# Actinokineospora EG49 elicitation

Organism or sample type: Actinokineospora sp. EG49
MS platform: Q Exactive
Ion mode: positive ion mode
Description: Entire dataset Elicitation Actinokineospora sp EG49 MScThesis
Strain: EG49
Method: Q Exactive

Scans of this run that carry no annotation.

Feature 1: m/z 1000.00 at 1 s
53.0026:35 55.0546:14 55.9348:55 56.9425:11 56.9651:19 57.0702:14 62.9998:10 63.9980:65 67.0544:14 70.0653:30 71.9294:10 72.0445:10 72.9373:97 78.9970:14 79.0212:13 81.0698:11 84.0807:15 88.0042:16 89.9398:15 90.9477:32 97.0076:13 98.9842:100 106.9918:10 113.9637:65 115.9640:20 116.9718:11 128.9506:19 149.0232:14

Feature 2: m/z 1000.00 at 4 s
53.0026:31 55.0546:14 55.9347:53 56.9425:13 56.9651:17 57.0702:14 63.9980:58 67.0544:15 70.0653:29 72.0445:12 72.9372:86 78.9970:11 79.0212:12 84.0807:20 87.0040:22 88.0042:24 88.0756:12 89.9398:12 90.9477:51 97.0075:17 98.9842:100 106.9918:11 113.9636:67 115.9640:23 116.9718:16 128.9505:22 131.9740:11 149.0231:21

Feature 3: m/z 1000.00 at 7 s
53.0026:30 55.0546:13 55.9347:44 56.9425:14 56.9651:14 57.0702:14 63.9980:66 67.0544:11 70.0652:30 72.0445:11 72.9372:88 74.9976:12 77.9987:12 78.9970:12 79.0212:12 84.0808:21 87.0040:30 88.0042:26 90.9477:66 97.0076:15 98.9842:100 108.9582:14 113.9637:78 115.9640:20 116.9718:14 128.9506:16 131.9740:15 149.0232:18

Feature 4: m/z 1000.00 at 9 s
53.0026:23 55.0546:9 55.9347:29 56.9425:24 56.9651:10 57.0702:9 62.9998:8 63.9979:44 67.0544:10 70.0652:19 72.0445:8 72.9372:93 77.9987:18 84.0807:15 87.0040:40 88.0042:16 89.9398:8 90.9477:73 97.0075:13 98.9841:73 99.9479:12 108.9582:22 113.9636:100 115.9640:14 116.9717:12 128.9505:11 131.9740:22 149.0231:15

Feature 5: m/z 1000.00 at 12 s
53.0026:15 55.0546:6 55.9347:19 56.9425:23 56.9651:6 57.0702:7 63.9980:33 70.0653:15 72.9373:89 74.9976:6 77.9987:18 78.9969:5 79.0211:6 84.0807:8 87.0041:42 88.0042:10 88.0756:5 90.9477:64 97.0076:7 98.9842:43 99.9479:10 106.9918:5 108.9582:18 113.9637:100 115.9640:7 116.9718:6 131.9741:19 149.0232:8

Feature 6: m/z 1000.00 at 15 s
53.0026:14 55.0546:5 55.9347:15 56.9425:24 56.9651:5 63.9980:29 70.0652:12 72.9372:88 74.9976:6 77.9987:19 79.0211:5 84.0807:7 84.9596:5 87.0040:49 88.0042:9 89.9398:5 90.9477:64 97.0076:6 98.9842:43 99.9479:13 106.9918:5 108.9582:19 113.9637:100 115.9639:7 116.9717:6 118.9425:5 131.9740:19 149.0231:9

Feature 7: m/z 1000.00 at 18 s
53.0026:14 55.0546:5 55.9347:16 56.9426:25 56.9651:6 57.0702:6 63.9980:32 67.0544:5 70.0652:13 71.9294:6 72.0444:6 72.9373:83 77.9988:18 79.0212:5 84.0807:9 87.0040:43 88.0042:10 89.9398:5 90.9477:70 97.0076:6 98.9842:39 99.9480:13 108.9582:20 113.9637:100 115.9640:8 116.9717:6 131.9741:20 149.0232:7

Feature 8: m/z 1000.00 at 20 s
53.0026:13 55.0546:5 55.9347:14 56.9426:24 56.9651:5 57.0702:5 63.9980:30 70.0653:13 72.0445:6 72.9372:82 77.9987:18 79.0212:6 84.0808:10 87.0040:44 88.0042:11 88.0756:5 90.9477:62 97.0076:6 98.9842:43 99.9479:13 106.9919:6 108.9582:20 113.9637:100 115.9640:8 116.9717:6 118.9426:6 131.9741:20 149.0232:7

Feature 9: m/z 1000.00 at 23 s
53.0026:17 55.0546:7 55.9347:15 56.9425:24 56.9651:8 57.0702:7 63.9980:39 70.0653:18 72.0445:7 72.9372:80 77.9988:18 78.9970:7 79.0212:8 84.0808:12 84.9596:6 87.0040:39 88.0042:11 88.0756:7 90.9477:65 97.0076:9 98.9842:53 99.9479:13 108.9582:19 113.9637:100 115.9639:9 116.9717:7 131.9741:21 149.0231:10

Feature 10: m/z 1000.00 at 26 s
53.0026:19 55.0546:7 55.9347:16 56.9425:28 56.9651:8 57.0702:7 63.9980:32 67.0544:8 70.0653:18 72.9372:82 77.9987:18 78.9970:8 79.0211:7 84.0808:13 84.9596:7 87.0040:42 88.0042:11 90.9477:65 97.0075:9 98.9841:60 99.9479:14 106.9918:8 108.9582:21 113.9636:100 115.9639:9 118.9425:7 131.9740:19 149.0231:11

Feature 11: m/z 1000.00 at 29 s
53.0026:21 55.0546:9 55.9347:15 56.9425:25 56.9651:9 57.0702:8 63.9980:43 67.0544:8 70.0653:22 72.0445:9 72.9372:81 77.9987:18 78.9970:8 79.0212:8 84.0808:16 87.0040:43 88.0042:11 90.9477:60 97.0075:11 98.9842:65 99.9479:15 106.9918:8 108.9582:20 113.9636:100 115.9640:10 116.9717:8 131.9741:20 149.0231:16

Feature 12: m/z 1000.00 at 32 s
53.0026:25 55.0546:9 55.9347:13 56.9426:23 56.9651:10 57.0702:9 63.9980:37 67.0544:10 70.0653:21 72.0445:7 72.9373:86 77.9988:18 78.9970:10 81.0699:7 84.0808:15 87.0041:46 88.0042:11 88.0757:8 90.9477:72 97.0076:12 98.9842:81 99.9480:14 106.9919:9 108.9582:19 113.9637:100 115.9640:8 131.9741:19 149.0232:13

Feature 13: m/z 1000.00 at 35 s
53.0026:25 55.0546:9 55.9347:16 56.9425:23 56.9651:11 57.0702:10 63.9980:44 67.0544:9 70.0652:22 72.0445:8 72.9372:84 77.9987:19 78.9970:9 84.0807:16 84.9596:8 87.0040:39 88.0042:11 88.0756:8 90.9477:69 97.0076:13 98.9842:84 99.9479:16 106.9918:8 108.9582:22 113.9637:100 115.9640:8 131.9741:19 149.0232:16

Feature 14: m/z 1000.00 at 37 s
53.0026:25 55.0546:11 55.9347:15 56.9425:22 56.9651:12 57.0702:10 63.9980:39 67.0544:8 70.0653:21 72.0444:8 72.9373:82 74.9976:8 77.9987:18 78.9970:10 81.0698:7 84.0807:17 84.9596:8 87.0040:41 88.0042:10 90.9477:71 97.0075:12 98.9842:82 99.9479:14 106.9919:9 108.9582:19 113.9637:100 131.9740:17 149.0232:17

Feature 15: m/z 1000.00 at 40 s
53.0026:27 55.0546:12 55.9347:19 56.9426:22 56.9651:12 57.0702:10 63.9980:45 67.0544:11 70.0653:24 72.0445:10 72.9373:81 77.9988:21 78.9970:13 84.0808:16 84.9596:9 87.0041:42 88.0042:11 88.0756:8 90.9477:63 97.0076:14 98.9842:92 99.9479:13 106.9918:10 108.9583:18 113.9637:100 115.9640:10 131.9741:19 149.0232:15

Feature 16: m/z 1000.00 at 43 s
53.0026:28 55.0546:12 55.9347:16 56.9425:25 56.9651:15 57.0702:13 63.9980:51 67.0544:12 70.0652:27 72.0445:12 72.9372:79 77.9987:16 78.9970:11 79.0211:11 84.0808:20 87.0040:42 88.0042:11 88.0756:11 90.9477:65 97.0076:14 98.9842:92 99.9479:12 106.9918:12 108.9582:19 113.9636:100 115.9639:10 131.9740:17 149.0231:18

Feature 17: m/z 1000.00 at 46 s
53.0026:27 55.0546:10 55.9347:18 56.9425:22 56.9651:14 57.0702:11 63.9980:45 67.0544:13 70.0653:27 72.0445:12 72.9372:73 77.9987:19 78.9970:12 84.0808:19 84.9596:11 87.0040:38 88.0042:11 88.0756:12 90.9477:72 97.0076:17 98.9842:95 99.9479:12 106.9918:11 108.9582:19 113.9637:100 115.9639:10 131.9740:18 149.0232:18

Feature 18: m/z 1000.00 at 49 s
53.0026:29 55.0546:11 55.9347:17 56.9426:23 56.9651:15 57.0702:12 63.9980:50 67.0544:12 70.0653:28 72.0445:13 72.9373:73 77.9988:17 78.9970:13 79.0212:11 84.0808:20 84.9597:11 87.0041:37 88.0042:11 88.0756:11 90.9477:72 97.0076:16 98.9842:95 99.9479:13 106.9919:11 108.9582:19 113.9637:100 131.9741:17 149.0232:20

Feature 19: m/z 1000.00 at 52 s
53.0026:31 55.0546:13 55.9347:19 56.9425:23 56.9651:14 57.0702:11 63.9980:42 67.0544:12 70.0653:27 72.0445:11 72.9372:80 77.9988:19 78.9970:13 84.0808:20 84.9597:11 87.0040:41 88.0042:12 88.0756:10 90.9477:65 97.0076:15 98.9842:100 99.9479:15 106.9919:12 108.9582:19 113.9637:99 115.9640:10 131.9741:20 149.0232:20

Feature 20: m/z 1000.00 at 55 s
53.0026:31 55.0546:11 55.9347:18 56.9426:22 56.9651:15 57.0702:12 62.9998:10 63.9980:48 67.0544:12 70.0653:25 72.0445:12 72.9372:70 77.9987:19 78.9970:12 84.0808:18 84.9597:9 87.0040:35 88.0042:12 88.0756:9 90.9477:71 97.0076:13 98.9842:100 99.9479:11 106.9919:11 108.9582:17 113.9637:93 131.9741:17 149.0232:19

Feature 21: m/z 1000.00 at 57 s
53.0026:31 55.0546:12 55.9347:17 56.9425:20 56.9651:17 57.0702:11 62.9998:11 63.9980:44 67.0544:13 70.0653:29 72.0445:12 72.9372:71 77.9987:20 78.9970:9 81.0698:9 84.0807:20 84.9596:11 87.0040:32 88.0042:10 88.0756:12 90.9477:66 97.0075:12 98.9842:100 99.9479:14 108.9582:17 113.9636:91 131.9740:16 149.0232:19

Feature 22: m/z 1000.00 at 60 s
53.0026:31 55.0545:10 55.9347:14 56.9425:21 56.9651:46 57.0702:12 62.0240:10 63.9980:48 67.0544:11 70.0652:28 71.0292:38 72.0444:12 72.9372:69 77.9987:17 79.0211:9 84.0808:20 84.9597:37 87.0040:33 88.0042:10 88.0756:11 90.9477:54 98.9842:100 99.9480:15 108.9581:16 113.9637:91 115.9640:8 131.9740:13 149.0231:19

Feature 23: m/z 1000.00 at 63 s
53.0026:32 55.0546:11 55.9347:15 56.9426:20 56.9651:61 57.0702:10 62.0240:10 63.9980:47 67.0544:10 70.0652:24 71.0292:42 72.0444:9 72.9373:72 77.9987:17 78.9970:9 81.0698:8 84.0808:22 84.9597:64 87.0040:40 90.9477:53 97.0075:9 98.9842:100 99.9479:12 106.9919:8 108.9582:15 113.9637:94 131.9740:13 149.0232:18

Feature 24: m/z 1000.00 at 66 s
53.0026:6 53.0390:7 56.9426:4 56.9652:7 63.9981:9 67.0294:7 70.0653:5 72.9373:11 80.0496:5 84.0809:4 84.9598:6 87.0041:5 90.9478:8 92.0245:17 94.0401:15 98.9843:15 108.0445:14 109.0510:5 113.9638:13 119.0354:100 120.0386:4 136.0620:97 137.0459:19

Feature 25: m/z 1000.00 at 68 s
53.0390:13 55.0182:5 67.0293:6 80.0495:12 92.0244:16 94.0400:13 96.0444:8 108.0444:29 109.0509:4 119.0353:86 136.0619:100 137.0458:15

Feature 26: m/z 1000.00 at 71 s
53.0390:13 67.0419:5 80.0496:14 92.0244:10 94.0401:9 96.0445:11 108.0445:27 110.0601:15 119.0353:58 136.0619:100 137.0458:9

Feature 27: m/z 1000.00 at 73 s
53.0027:4 53.0391:12 67.0420:7 70.0654:6 80.0497:17 82.0653:5 92.0245:7 94.0402:7 96.0446:11 108.0446:24 110.0603:20 119.0355:44 136.0621:100 137.0460:6 137.0652:5

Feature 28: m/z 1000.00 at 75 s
53.0026:4 53.0390:11 67.0419:8 70.0653:9 80.0496:19 82.0652:5 92.0244:5 94.0400:5 96.0445:11 108.0445:21 110.0601:22 119.0353:39 136.0619:100 137.0457:5

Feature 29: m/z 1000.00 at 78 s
53.0026:5 53.0390:11 63.9980:4 67.0419:7 70.0653:14 80.0496:17 82.0652:4 92.0243:5 94.0400:5 96.0444:9 98.9842:4 108.0444:21 110.0601:20 119.0353:36 136.0619:100 137.0457:5 137.0650:4

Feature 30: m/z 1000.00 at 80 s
53.0026:6 53.0390:11 63.9980:9 67.0419:6 70.0654:22 72.9373:5 80.0496:19 82.0651:4 92.0244:6 94.0400:6 96.0445:12 98.9842:8 108.0445:19 110.0601:18 113.9637:8 119.0353:43 136.0619:100 137.0457:6

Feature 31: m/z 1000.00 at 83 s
53.0027:8 53.0390:16 55.0546:4 63.9980:14 67.0419:6 70.0654:35 72.0445:5 72.9373:12 80.0496:23 81.0336:7 86.0601:5 87.0041:8 90.9478:9 92.0244:7 94.0401:6 96.0445:14 98.0601:5 98.9843:21 108.0445:19 109.0285:4 110.0602:16 113.9638:19 119.0354:51 136.0620:100 137.0458:8

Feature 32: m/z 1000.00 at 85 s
53.0027:17 53.0390:24 55.0546:8 56.0499:7 56.9426:8 63.9981:33 67.0419:7 70.0654:59 72.0446:10 72.9373:28 77.9989:9 80.0496:33 81.0336:13 86.0601:7 87.0041:16 90.9478:22 92.0244:8 96.0445:19 98.0601:9 98.9843:50 108.0445:21 109.0285:8 110.0602:21 113.9638:39 119.0354:58 136.0620:100 137.0458:8 149.0234:8

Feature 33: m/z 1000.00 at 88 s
53.0027:26 53.0391:42 55.0547:14 55.9348:14 56.0499:12 56.9426:22 56.9652:12 57.0703:12 63.9981:66 67.0419:11 70.0654:80 72.0446:16 72.9374:50 79.0213:14 80.0496:39 81.0337:33 84.0809:13 87.0042:19 90.9479:37 96.0445:28 98.9844:97 108.0445:24 109.0286:23 110.0602:27 113.9638:58 119.0354:75 136.0621:100 149.0234:16

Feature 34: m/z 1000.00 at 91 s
53.0026:27 53.0390:63 55.0546:13 55.9348:15 56.9426:26 57.0702:12 62.9999:9 63.9981:68 67.0544:13 70.0654:73 72.0446:17 72.9373:50 78.9971:9 79.0212:11 80.0495:27 81.0336:61 84.0808:11 84.9597:9 90.9478:36 96.0444:19 98.9843:100 108.0444:16 109.0285:36 110.0601:20 113.9638:33 119.0353:45 136.0619:45 149.0234:17

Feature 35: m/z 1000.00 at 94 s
53.0026:30 53.0390:75 55.0546:16 55.9348:17 56.9426:32 57.0702:13 62.9999:10 63.9981:64 67.0545:17 70.0289:10 70.0654:65 72.0445:15 72.9373:42 79.0212:10 80.0496:28 81.0336:81 81.0699:10 84.9597:9 90.9478:34 96.0444:18 98.9843:100 109.0285:42 110.0601:16 113.9637:20 118.9426:9 119.0353:30 136.0619:77 149.0233:17

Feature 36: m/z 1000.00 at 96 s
53.0026:5 53.0390:14 63.9980:7 67.0418:4 70.0653:12 80.0495:22 81.0336:10 96.0444:6 98.9842:8 109.0284:4 110.0601:10 119.0353:15 136.0619:100

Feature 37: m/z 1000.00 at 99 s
53.0026:5 53.0390:11 63.9980:5 67.0418:6 70.0653:12 80.0495:28 81.0335:6 86.0600:8 96.0444:8 98.9841:6 110.0600:14 119.0352:17 136.0618:100 137.0649:4

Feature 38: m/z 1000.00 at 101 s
53.0026:5 53.0390:11 63.9980:4 67.0418:6 70.0653:15 72.9372:4 80.0495:27 81.0335:7 82.0651:4 86.0601:16 96.0444:8 98.9841:7 110.0600:14 119.0352:15 123.0552:5 125.0708:4 136.0618:100 137.0649:4

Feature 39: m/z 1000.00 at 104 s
53.0026:8 53.0390:17 55.0546:4 63.9980:7 67.0418:4 69.0336:5 70.0653:27 72.9372:8 80.0495:25 81.0335:14 86.0601:25 90.9476:4 96.0444:8 98.9842:12 109.0284:7 110.0600:12 113.0294:14 113.9637:7 119.0352:11 125.0708:7 136.0619:100 181.0970:8

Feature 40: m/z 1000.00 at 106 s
53.0026:17 53.0390:38 56.9426:7 63.9980:19 70.0653:75 72.0445:8 72.9373:22 80.0495:33 81.0336:34 84.0808:7 86.0601:35 87.0041:8 90.9477:12 96.0444:11 98.0601:10 98.9842:35 107.0603:7 109.0284:18 110.0600:14 113.0294:75 113.9637:26 119.0352:12 125.0709:29 126.0371:12 136.0619:100 144.0477:10 181.0972:71 267.0772:11

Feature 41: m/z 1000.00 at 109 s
53.0026:18 53.0390:35 55.0546:8 63.9980:20 70.0654:96 72.0446:14 72.9373:21 80.0495:25 81.0336:35 84.0808:11 86.0601:19 87.0041:10 90.9477:12 96.0444:10 98.0601:15 98.9842:42 107.0604:11 109.0285:20 110.0600:10 113.0294:68 113.9637:23 125.0709:29 126.0371:15 136.0619:42 144.0477:11 149.0233:8 181.0972:100 267.0772:12

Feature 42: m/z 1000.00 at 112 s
53.0026:13 53.0390:26 55.0546:6 56.9426:5 63.9980:16 67.0545:5 70.0654:100 72.0446:18 72.9373:16 80.0495:14 81.0336:25 84.0808:6 86.0601:8 87.0041:6 90.9478:10 96.0444:5 98.0602:22 98.9843:31 109.0285:15 110.0601:5 113.0295:24 113.9638:17 119.0352:5 125.0710:14 136.0619:18 169.0971:8 181.0973:56 267.0774:5

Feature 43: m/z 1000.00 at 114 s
53.0026:8 53.0390:20 63.9980:8 70.0654:100 72.0446:18 72.9373:9 80.0495:9 81.0336:22 86.0601:6 90.9477:4 98.0602:23 98.9843:18 109.0285:12 113.0294:6 113.9637:9 125.0709:5 136.0618:10 169.0972:10 181.0973:14

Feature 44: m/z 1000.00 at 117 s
53.0026:8 53.0390:18 55.0547:4 63.9980:9 70.0654:100 72.0446:20 72.9373:10 80.0496:8 81.0336:17 84.0809:4 86.0601:5 90.9478:5 98.0602:25 98.9843:17 109.0285:11 113.9638:12 136.0618:8 169.0972:13 181.0972:5

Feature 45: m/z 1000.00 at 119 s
53.0027:9 53.0390:23 55.0546:4 63.9981:8 70.0654:100 72.0446:19 72.9373:10 80.0496:9 84.0809:5 86.0601:5 90.9478:7 98.0602:25 98.9843:22 109.0285:14 113.9638:13 136.0619:9 149.0234:4 169.0972:12

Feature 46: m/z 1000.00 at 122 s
53.0026:12 53.0390:36 55.0546:7 56.0499:7 56.9426:6 56.9652:5 63.9980:15 67.0545:5 70.0654:100 72.0446:19 72.9373:17 80.0496:16 81.0336:37 84.0808:7 86.0601:8 87.0041:7 90.9478:11 96.0444:5 98.0602:23 98.9843:32 108.0444:6 109.0285:24 113.9638:22 120.0557:6 125.0709:6 136.0618:12 149.0233:5 169.0971:11

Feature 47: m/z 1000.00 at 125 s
53.0027:17 53.0391:52 55.0547:9 56.0499:12 56.9426:7 56.9652:7 63.9981:20 70.0654:100 72.0446:18 72.9373:23 77.9988:7 80.0496:22 81.0337:63 84.0809:9 86.0601:8 87.0042:10 90.9478:16 96.0444:7 98.0602:20 98.9843:41 100.0757:6 108.0444:8 109.0286:35 113.9638:29 120.0556:8 136.0618:10 149.0234:7 169.0972:7

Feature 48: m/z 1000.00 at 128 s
53.0027:21 53.0391:85 55.0547:11 56.0499:15 56.9426:8 56.9652:8 63.9981:20 69.0337:8 70.0654:94 72.0446:17 72.9374:28 77.9989:7 80.0496:20 81.0337:100 84.0809:9 86.0601:9 87.0041:14 90.9478:20 98.0602:20 98.9844:45 100.0758:12 108.0445:10 109.0286:69 113.9638:35 120.0557:14 136.0619:12 149.0234:7 169.0972:7

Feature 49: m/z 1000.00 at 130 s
53.0027:13 53.0391:76 55.0547:7 56.0499:8 56.9426:4 56.9652:5 63.9981:12 69.0338:5 70.0655:54 72.0446:9 72.9374:19 77.9989:5 80.0497:10 81.0337:100 84.0809:5 86.0602:5 87.0042:9 90.9479:12 98.0602:9 98.9844:28 100.0758:8 109.0287:57 113.9639:23 120.0558:10 136.0620:7 149.0235:5

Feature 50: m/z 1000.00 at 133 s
53.0027:12 53.0391:80 55.0547:5 56.0499:6 56.9427:4 56.9652:5 63.9981:10 69.0338:4 70.0655:39 72.0446:8 72.9374:18 77.9989:4 80.0496:9 81.0337:100 84.0809:7 87.0042:9 90.9479:11 98.0602:8 98.9844:25 100.0759:5 109.0287:64 113.9639:23 120.0558:12 124.0759:6 136.0620:7 149.0235:5

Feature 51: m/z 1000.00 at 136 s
53.0027:7 53.0391:77 63.9980:6 70.0654:26 72.9373:12 80.0496:5 81.0337:100 87.0041:5 90.9478:7 98.9843:15 109.0286:60 113.9638:14 120.0558:13
